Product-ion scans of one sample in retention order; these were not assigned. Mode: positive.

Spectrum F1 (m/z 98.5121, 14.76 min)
77.9986 (338), 79.0174 (126), 82.9640 (92), 86.0015 (85), 87.0040 (999), 90.0069 (202), 90.9496 (57), 90.9877 (92), 96.0103 (579), 97.0072 (98)

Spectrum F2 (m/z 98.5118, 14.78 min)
77.9995 (169), 79.0154 (60), 82.9961 (40), 87.0036 (999), 89.9643 (38), 90.9467 (56), 96.0097 (257)

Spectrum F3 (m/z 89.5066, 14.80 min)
77.0025 (26), 77.9985 (201), 82.9947 (39), 86.0064 (81), 87.0035 (999)

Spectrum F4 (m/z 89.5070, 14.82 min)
77.0014 (32), 77.9982 (279), 82.9972 (27), 86.0059 (61), 87.0040 (999), 88.0027 (47)

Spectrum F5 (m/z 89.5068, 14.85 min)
77.9985 (253), 79.0002 (28), 82.9968 (65), 86.0052 (118), 87.0038 (999), 88.0044 (34)

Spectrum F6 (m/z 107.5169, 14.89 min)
77.0018 (356), 86.0059 (999), 87.0041 (479), 88.9541 (274), 89.9648 (315), 89.9926 (424), 97.0265 (397), 97.9548 (356), 104.0243 (370), 105.0158 (356)

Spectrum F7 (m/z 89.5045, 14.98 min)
77.9989 (344), 79.9418 (111), 82.9978 (209), 87.0033 (999)

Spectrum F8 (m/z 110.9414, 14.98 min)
77.9984 (359), 82.9970 (195), 87.0043 (999), 88.0047 (224), 88.0267 (69), 88.9561 (94), 90.9476 (241), 94.9991 (69), 96.0103 (176), 97.0123 (55), 99.0181 (61), 99.9471 (603), 99.9700 (88), 100.9441 (101)

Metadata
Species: Citrus sinensis
Instrument: maXis 4G
Strain: Valencia orange
Material: leaf
Extract: ethanol
Data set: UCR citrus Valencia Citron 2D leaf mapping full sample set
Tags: citrus, HLB, greening, leaf, orange, citron
Accession: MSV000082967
